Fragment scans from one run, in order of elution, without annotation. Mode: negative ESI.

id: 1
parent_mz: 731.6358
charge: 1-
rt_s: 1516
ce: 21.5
Mz: [731.6341, 69.6573, 687.6428, 81.2950, 69.6616]
intensity: [100, 20, 7, 6, 6]

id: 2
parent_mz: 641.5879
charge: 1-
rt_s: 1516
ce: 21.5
Mz: [641.5878, 597.5977]
intensity: [100, 7]

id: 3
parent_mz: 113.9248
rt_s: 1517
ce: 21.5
Mz: [68.9942, 69.9976, 113.9248, 97.9299, 57.0332, 59.0487]
intensity: [100, 96, 44, 7, 5, 5]

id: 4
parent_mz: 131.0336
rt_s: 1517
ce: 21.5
Mz: [113.9249, 87.0435, 99.9240, 131.0334, 85.0643]
intensity: [100, 73, 69, 52, 46]

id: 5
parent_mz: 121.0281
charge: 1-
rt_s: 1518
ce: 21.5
Mz: [121.0281, 94.0280, 107.0577]
intensity: [100, 4, 3]

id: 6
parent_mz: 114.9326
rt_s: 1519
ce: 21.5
Mz: [114.9326, 68.9942, 99.9242, 97.9296, 71.0487]
intensity: [100, 52, 41, 9, 3]

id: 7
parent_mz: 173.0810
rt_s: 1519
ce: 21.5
Mz: [173.0809, 111.0800, 129.8779, 94.9266, 76.9571, 84.8647, 74.0908]
intensity: [100, 63, 15, 7, 6, 6, 6]

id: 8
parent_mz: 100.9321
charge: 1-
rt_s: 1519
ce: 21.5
Mz: [100.9321, 70.0383]
intensity: [100, 12]

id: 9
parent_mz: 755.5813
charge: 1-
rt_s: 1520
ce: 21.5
Mz: [112.9841, 68.9941, 641.5891, 68.9484]
intensity: [100, 16, 10, 2]

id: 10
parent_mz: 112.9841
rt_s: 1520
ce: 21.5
Mz: [68.9942, 112.9841]
intensity: [100, 10]

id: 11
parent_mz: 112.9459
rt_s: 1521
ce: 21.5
Mz: [68.9942]
intensity: [100]

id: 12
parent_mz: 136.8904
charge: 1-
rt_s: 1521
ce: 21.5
Mz: [136.8904, 70.9140, 93.0330, 93.0442, 123.0662]
intensity: [100, 9, 7, 6, 2]

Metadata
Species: Solanum lycopersicum
Acquired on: Thermo Q Exactive Plus Orbitrap
Strain: Moneymaker
Method: C30 reversed phase, negative mode
Extract: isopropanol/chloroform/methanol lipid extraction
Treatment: control (no waterlogging)
Material: roots
Run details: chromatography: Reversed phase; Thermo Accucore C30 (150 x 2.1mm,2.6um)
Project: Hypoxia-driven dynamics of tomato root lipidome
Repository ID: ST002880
